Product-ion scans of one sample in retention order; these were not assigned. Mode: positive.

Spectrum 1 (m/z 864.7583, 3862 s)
95.0852 (4), 120.9657 (3), 146.9810 (79), 184.0721 (100), 207.9966 (13), 659.5921 (33), 681.5724 (55), 805.5611 (11)

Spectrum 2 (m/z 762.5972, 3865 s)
184.0073 (100), 185.0106 (4), 577.5768 (11), 621.6416 (4), 663.4702 (24), 744.7343 (4)

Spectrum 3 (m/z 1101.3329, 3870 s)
149.0443 (4), 163.0596 (6), 223.0625 (8), 237.0779 (100), 238.0786 (21), 239.0745 (13), 311.0968 (6)

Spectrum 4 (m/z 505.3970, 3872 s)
281.0696 (12), 282.0598 (15), 283.0240 (44), 417.1768 (21), 442.1072 (11), 445.3693 (22), 447.2816 (11), 460.4116 (33), 487.5062 (100), 488.4349 (18)

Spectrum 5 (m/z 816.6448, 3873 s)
184.0287 (100), 184.9987 (11), 798.8323 (3), 799.7579 (3)

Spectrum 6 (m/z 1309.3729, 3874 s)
355.1783 (12), 429.2281 (11), 577.1772 (9), 869.7610 (13), 1089.8291 (11), 1195.4255 (16), 1245.1719 (10), 1260.4294 (13), 1261.3193 (100), 1275.3623 (16)

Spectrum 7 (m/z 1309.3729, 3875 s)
355.2235 (29), 429.1590 (10), 1084.0503 (10), 1112.1478 (12), 1229.2675 (9), 1260.2535 (100), 1265.4022 (9), 1274.1284 (18), 1274.7672 (32), 1291.8348 (16)

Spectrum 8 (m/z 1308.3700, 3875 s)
325.1227 (7), 355.1779 (9), 429.2268 (20), 503.0567 (6), 1248.2477 (10), 1259.2378 (100), 1271.9993 (6), 1273.2867 (23), 1278.3468 (11), 1291.1892 (8)

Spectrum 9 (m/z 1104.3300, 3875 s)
163.0596 (7), 223.0621 (10), 237.0781 (100), 238.0784 (37), 239.0746 (37), 240.0759 (4), 311.0957 (5), 313.0913 (3)

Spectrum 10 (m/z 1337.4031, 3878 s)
281.0083 (30), 325.0197 (40), 355.1566 (85), 429.1101 (56), 430.0944 (93), 505.2225 (28), 700.7611 (28), 1204.7157 (36), 1261.4781 (56), 1275.4005 (100)

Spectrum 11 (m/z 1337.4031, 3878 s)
341.0604 (57), 355.2195 (99), 429.1422 (61), 430.1447 (55), 503.1808 (63), 504.3442 (25), 578.2632 (23), 1259.5283 (33), 1260.4602 (33), 1274.4642 (100)

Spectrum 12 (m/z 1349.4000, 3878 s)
408.1924 (59), 647.0251 (56), 1119.3633 (49), 1167.7861 (50), 1217.1014 (100), 1275.1769 (63), 1284.5627 (56), 1285.3275 (59), 1296.3962 (44), 1314.4983 (47)

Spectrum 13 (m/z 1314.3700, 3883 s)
654.6976 (1), 809.3739 (1), 1027.0651 (1), 1255.2368 (1), 1261.6721 (1), 1264.5022 (1), 1265.3799 (3), 1314.3679 (100)

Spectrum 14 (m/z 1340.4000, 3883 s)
281.1828 (64), 341.0908 (91), 357.1196 (96), 429.4464 (57), 432.1420 (44), 446.1910 (49), 504.1590 (100), 507.1127 (41), 912.0697 (44), 1311.2006 (40)

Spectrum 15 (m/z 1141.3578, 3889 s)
771.9844 (22), 783.6731 (25), 806.7474 (21), 936.7957 (27), 998.4751 (23), 1066.1139 (25), 1081.5970 (39), 1123.1019 (64), 1124.0272 (100), 1124.7893 (27)

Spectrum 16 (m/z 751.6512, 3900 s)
365.2806 (11), 390.3163 (23), 608.5941 (10), 611.6256 (9), 627.5875 (100), 649.6102 (30), 695.6917 (9), 706.5591 (45), 708.7125 (10), 733.6007 (33)

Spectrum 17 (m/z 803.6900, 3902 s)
183.9931 (100), 184.9790 (12), 185.9435 (5), 662.6803 (18), 760.5935 (6), 784.7223 (7), 785.7365 (20), 786.7000 (3)

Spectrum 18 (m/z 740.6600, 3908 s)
439.3953 (18), 459.3692 (86), 597.6124 (27), 599.5416 (76), 607.5160 (19), 625.5543 (81), 681.5590 (100), 695.5078 (25), 722.6862 (29), 723.7249 (18)

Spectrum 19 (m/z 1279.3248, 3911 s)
341.0777 (43), 355.1212 (100), 356.0314 (62), 371.1528 (78), 372.1149 (52), 373.1701 (34), 429.1807 (79), 431.0962 (32), 445.1522 (55), 1261.9203 (33)

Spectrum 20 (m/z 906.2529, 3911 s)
149.0442 (50), 221.0832 (63), 225.0418 (41), 281.0499 (40), 285.0083 (33), 299.0604 (48), 341.0164 (55), 355.0683 (100), 359.0270 (86), 429.0868 (34)

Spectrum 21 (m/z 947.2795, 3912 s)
601.6608 (30), 624.7183 (26), 639.6105 (26), 665.6882 (44), 837.9844 (48), 865.8792 (25), 883.9404 (100), 887.4196 (49), 910.9043 (24), 929.0024 (69)

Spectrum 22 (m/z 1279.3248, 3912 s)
282.0781 (25), 341.0861 (89), 342.0367 (24), 355.1378 (93), 356.1458 (39), 371.1663 (32), 429.2004 (100), 445.1625 (93), 446.1801 (50), 1261.3013 (36)

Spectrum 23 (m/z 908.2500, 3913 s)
149.0440 (88), 221.0829 (86), 225.0415 (66), 299.0599 (60), 341.0157 (67), 355.0678 (100), 356.0687 (50), 357.0658 (57), 359.0267 (94), 361.0239 (51)

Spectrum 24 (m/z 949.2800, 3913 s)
593.4904 (18), 640.7305 (23), 666.6210 (33), 830.5747 (21), 837.8776 (36), 864.8638 (100), 892.0522 (17), 903.8828 (43), 913.8020 (19), 931.9545 (38)

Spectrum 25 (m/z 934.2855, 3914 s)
304.1387 (48), 429.2367 (34), 431.0641 (32), 586.3300 (37), 653.5498 (81), 805.9653 (32), 872.0078 (69), 899.7214 (74), 916.8143 (33), 917.8414 (100)

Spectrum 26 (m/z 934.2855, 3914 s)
429.1869 (37), 649.6655 (52), 661.3369 (24), 870.9492 (66), 871.8411 (24), 874.6969 (33), 888.8813 (46), 897.8372 (32), 915.9617 (100), 916.8002 (83)

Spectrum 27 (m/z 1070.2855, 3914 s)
237.0302 (100), 281.1605 (9), 311.0823 (18), 355.0768 (27), 371.0887 (14), 385.2115 (10), 429.1059 (17), 445.1281 (11), 533.2227 (8), 607.1312 (9)

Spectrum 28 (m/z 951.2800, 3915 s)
632.7469 (34), 692.5796 (28), 721.9495 (33), 796.6932 (30), 812.0687 (29), 891.7375 (30), 895.3671 (29), 924.1851 (29), 933.2198 (100), 934.0236 (77)

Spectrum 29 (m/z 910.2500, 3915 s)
149.0440 (93), 221.0831 (80), 225.0416 (58), 299.0604 (50), 355.0678 (69), 356.0685 (63), 357.0657 (100), 359.0285 (57), 360.0270 (57), 361.0242 (92)

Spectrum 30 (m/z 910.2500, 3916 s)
341.0270 (17), 343.0111 (22), 355.0668 (33), 356.0491 (25), 357.0695 (44), 429.1089 (40), 430.1303 (46), 431.1087 (100), 432.0799 (46), 433.0833 (38)

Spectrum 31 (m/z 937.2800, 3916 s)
104.1063 (18), 206.0542 (6), 242.9417 (4), 246.9030 (6), 305.9786 (100), 364.2798 (6), 539.6097 (5), 543.5748 (5), 560.5404 (4), 760.5868 (10)

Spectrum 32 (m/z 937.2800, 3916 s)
305.9067 (58), 639.3517 (34), 655.4572 (12), 798.7312 (10), 819.6833 (28), 835.8069 (16), 877.7042 (49), 901.6654 (12), 918.9049 (13), 919.6295 (100)

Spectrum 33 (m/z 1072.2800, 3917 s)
163.0593 (4), 223.0621 (10), 237.0779 (100), 238.0787 (22), 239.0746 (17), 311.0979 (4)

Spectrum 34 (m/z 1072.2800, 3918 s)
237.0759 (100), 238.0108 (26), 239.0327 (18), 311.1672 (23), 341.0886 (14), 355.1468 (16), 356.1633 (14), 371.2383 (16), 1054.0294 (11), 1072.2653 (11)

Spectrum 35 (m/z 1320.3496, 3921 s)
710.5469 (71), 744.8781 (65), 909.9825 (59), 996.1837 (72), 1063.9686 (51), 1118.6538 (65), 1165.4670 (75), 1205.9800 (100), 1262.3380 (99), 1303.0073 (72)

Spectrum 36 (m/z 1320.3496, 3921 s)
757.8098 (78), 853.7606 (57), 1002.0453 (61), 1117.2848 (53), 1157.7626 (68), 1178.9968 (71), 1222.3195 (59), 1246.9213 (75), 1302.1383 (57), 1303.6637 (100)

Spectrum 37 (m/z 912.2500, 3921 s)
149.0441 (100), 151.0409 (52), 221.0833 (57), 223.0797 (55), 225.0417 (53), 227.0381 (48), 287.0053 (49), 301.0574 (51), 343.0142 (44), 361.0244 (77)

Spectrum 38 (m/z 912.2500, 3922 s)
343.0311 (31), 356.0659 (26), 357.0618 (59), 358.0502 (38), 359.0403 (33), 430.0905 (38), 431.1074 (100), 432.0978 (85), 433.0871 (98), 434.0708 (32)

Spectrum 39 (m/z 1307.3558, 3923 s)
355.0427 (23), 490.0033 (15), 767.0472 (12), 838.9637 (15), 896.6240 (13), 1145.1398 (15), 1163.1476 (12), 1222.0554 (20), 1249.1262 (19), 1289.2391 (100)

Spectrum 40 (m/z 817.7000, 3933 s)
184.0124 (100), 184.9805 (22), 186.0262 (5), 798.7422 (9), 799.7687 (20)

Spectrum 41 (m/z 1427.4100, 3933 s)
575.6700 (100), 576.7004 (38), 851.0906 (11), 852.6360 (66)

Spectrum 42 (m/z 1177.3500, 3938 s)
163.0596 (6), 223.0622 (8), 237.0777 (100), 238.0780 (33), 239.0744 (19), 311.0969 (6), 312.0986 (3)

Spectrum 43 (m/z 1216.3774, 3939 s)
797.4999 (36), 869.6564 (52), 888.8069 (43), 988.7391 (33), 1050.1561 (63), 1144.6715 (35), 1154.6234 (60), 1158.1409 (49), 1173.0355 (50), 1198.9779 (100)

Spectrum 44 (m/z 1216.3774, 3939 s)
597.1833 (57), 805.8390 (36), 837.8831 (32), 932.6271 (32), 938.6975 (47), 1039.3440 (40), 1157.0751 (30), 1172.4086 (69), 1184.3020 (100), 1199.0869 (36)

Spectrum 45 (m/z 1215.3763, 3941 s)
349.3259 (24), 771.9583 (20), 1022.8463 (21), 1034.0272 (20), 1087.2355 (21), 1141.2736 (31), 1142.4033 (35), 1155.1245 (25), 1172.0872 (17), 1197.5464 (100)

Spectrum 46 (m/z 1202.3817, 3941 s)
837.9015 (18), 1045.0875 (8), 1066.7864 (8), 1076.4802 (9), 1126.1614 (100), 1126.9915 (10), 1143.0298 (11), 1143.7927 (8), 1185.1804 (16), 1186.2003 (13)

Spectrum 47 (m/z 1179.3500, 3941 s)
163.0593 (6), 223.0624 (8), 224.0616 (4), 225.0576 (4), 237.0778 (100), 238.0783 (45), 239.0744 (46), 240.0757 (10), 311.0963 (4), 312.0946 (3)

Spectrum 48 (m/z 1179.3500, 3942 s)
908.2783 (4), 1129.5085 (16), 1130.3528 (100)

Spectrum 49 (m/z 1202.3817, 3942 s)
685.3718 (7), 837.7545 (20), 903.3418 (8), 1014.0837 (7), 1049.0145 (7), 1124.7385 (17), 1125.3727 (100), 1139.0087 (8), 1184.0944 (16), 1185.0488 (11)

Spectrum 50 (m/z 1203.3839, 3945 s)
322.3369 (43), 575.5287 (46), 664.5328 (43), 837.9160 (54), 917.7262 (41), 1022.6619 (72), 1117.7812 (48), 1128.3582 (100), 1145.0906 (57), 1147.4403 (83)

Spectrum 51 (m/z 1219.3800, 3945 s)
816.3463 (61), 895.6345 (54), 961.8734 (67), 986.8795 (59), 1058.9470 (64), 1087.2262 (100), 1142.5393 (61), 1159.3727 (53), 1162.0856 (45), 1174.8358 (61)

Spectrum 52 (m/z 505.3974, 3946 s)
281.0860 (44), 281.9933 (14), 283.0950 (46), 417.0960 (28), 445.2961 (23), 459.4798 (19), 460.3439 (26), 487.4206 (100), 488.3795 (33), 497.0900 (12)

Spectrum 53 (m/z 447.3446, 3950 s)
85.1037 (18), 99.0955 (15), 141.0762 (64), 148.9782 (5), 289.0808 (100), 307.1653 (35), 431.0439 (3)

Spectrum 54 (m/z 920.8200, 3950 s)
184.0722 (100), 185.0759 (4), 303.2301 (4), 305.2466 (5), 317.2068 (14), 318.2099 (5), 577.5123 (4), 637.4747 (10), 638.4788 (20), 640.4902 (6)

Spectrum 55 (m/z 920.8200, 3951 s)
575.5164 (80), 577.5553 (50), 601.5353 (82), 603.5669 (43), 619.4532 (8), 835.6932 (15), 838.7650 (11), 839.7772 (11), 857.8102 (100), 902.7548 (18)

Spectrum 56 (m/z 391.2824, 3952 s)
113.0820 (30), 148.9912 (100), 167.0546 (23), 261.0983 (22), 279.1279 (94), 279.7891 (5), 373.2693 (9)

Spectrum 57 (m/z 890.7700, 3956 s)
575.5551 (61), 589.5228 (39), 591.5592 (100), 593.5981 (17), 603.6024 (24), 617.5660 (81), 619.5775 (52), 831.6876 (22), 845.7003 (42), 873.7832 (23)

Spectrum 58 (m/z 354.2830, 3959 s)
103.0679 (100), 175.0498 (71), 337.2487 (29)

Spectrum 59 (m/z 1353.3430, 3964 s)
341.1072 (100), 355.1810 (74), 356.1440 (37), 371.0717 (69), 372.2203 (71), 429.1793 (37), 444.9990 (63), 446.1259 (49), 503.2388 (21), 1335.6808 (30)

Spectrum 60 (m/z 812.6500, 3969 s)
184.0489 (13), 605.6926 (4), 627.5778 (100), 628.4774 (4), 671.7189 (4), 725.4979 (4), 752.7307 (10), 753.6202 (25), 794.8096 (7), 795.7898 (11)

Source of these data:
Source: Mus musculus
Acquired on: LTQ Orbitrap Velos
Time: 2 days
Material: lung
Method: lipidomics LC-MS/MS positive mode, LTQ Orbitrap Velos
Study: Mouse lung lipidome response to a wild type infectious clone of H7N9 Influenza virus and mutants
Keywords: omics, lipidomics, H7N9
